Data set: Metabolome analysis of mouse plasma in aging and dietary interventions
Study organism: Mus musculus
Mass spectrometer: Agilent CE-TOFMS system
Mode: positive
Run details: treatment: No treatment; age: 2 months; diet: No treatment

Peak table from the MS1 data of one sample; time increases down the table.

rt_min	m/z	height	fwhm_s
12.49	117.010	2.6e3	5
12.50	97.212	3.3e3	7
12.51	135.002	4.9e3	45
12.51	66.804	3.7e3	3
12.54	65.968	9.0e3	5
12.54	66.333	6.4e3	5
12.54	66.681	4.1e3	8
12.56	68.020	4.1e3	14
12.57	355.288	5.5e3	5
12.57	67.025	3.1e3	8
12.58	66.625	4.4e3	11
12.59	107.072	3.9e3	8
12.59	66.752	3.8e3	5
12.61	65.658	1.8e4	5
12.61	65.771	1.3e4	5
12.61	457.353	3.0e3	33
12.62	297.239	2.8e3	9
12.64	66.024	8.5e3	4
12.66	65.514	2.4e4	4
12.67	355.281	6.1e3	67
12.68	65.864	1.1e4	5
12.68	182.033	3.1e3	32
12.68	68.072	2.6e3	7
12.69	65.995	9.1e3	15
12.70	65.921	9.5e3	3
12.71	66.789	3.6e3	3
12.72	66.756	3.9e3	6
12.74	182.038	2.5e3	6
12.75	425.220	7.0e3	10
12.75	385.291	2.5e3	31
12.76	66.888	3.5e3	8
12.77	65.874	1.1e4	5
12.78	65.733	1.4e4	7
12.80	67.332	2.5e3	5
12.80	267.228	2.5e3	6
12.82	66.024	8.5e3	10
12.82	66.230	8.0e3	11
12.82	197.229	2.6e3	30
12.84	118.123	1.3e4	5
12.84	68.017	4.2e3	14
12.85	67.185	3.2e3	4
12.85	183.211	2.5e3	35
12.86	65.514	2.4e4	7
12.89	66.766	3.7e3	5
12.89	74.136	2.7e3	10
12.91	117.010	3.2e3	41
12.91	68.076	2.6e3	7
12.92	182.033	3.1e3	13
12.94	51.106	2.6e3	15
12.98	66.917	3.2e3	4
13.00	67.190	3.1e3	5
13.01	65.827	1.2e4	9
13.01	87.080	2.7e3	67
13.02	65.874	1.1e4	5
13.02	116.108	3.7e3	5
13.02	68.018	3.6e3	9
13.02	83.149	2.9e3	51
13.02	297.245	2.4e3	5
13.04	116.986	5.7e3	53
13.04	162.995	3.7e3	8
13.04	74.135	2.8e3	11
13.05	167.019	2.1e4	126
13.05	425.213	6.5e3	17
13.05	135.002	5.1e3	7
13.09	66.578	4.6e3	6
13.09	107.072	4.1e3	64
13.09	51.106	2.5e3	16
13.10	182.033	2.6e3	5
13.11	66.436	5.5e3	4
13.14	68.076	3.0e3	5
13.15	64.980	2.6e3	5
13.15	297.239	2.4e3	12
13.17	67.181	3.1e3	7
13.17	97.211	2.5e3	5
13.18	66.870	3.3e3	5
13.21	68.018	4.4e3	10
13.22	66.766	4.3e3	7
13.22	66.992	3.0e3	5
13.24	149.007	2.3e4	3
13.24	66.024	8.5e3	16
13.25	65.944	9.2e3	8
13.26	66.874	3.4e3	5
13.26	67.021	3.2e3	5
13.27	65.892	1.0e4	4
13.28	66.794	3.6e3	6
13.29	68.023	4.1e3	19
13.30	65.673	1.6e4	9
13.30	162.990	3.6e3	21
13.30	165.058	3.2e3	57
13.31	311.254	4.5e3	41
13.32	65.761	1.3e4	14
13.32	84.961	2.7e3	101
13.34	97.220	2.5e3	6
13.35	64.984	2.8e3	10
13.36	425.220	6.6e3	4
13.38	67.025	3.3e3	6
13.38	117.010	2.9e3	8
13.38	118.061	2.5e3	5
13.39	66.024	8.7e3	7
13.39	66.498	5.1e3	5
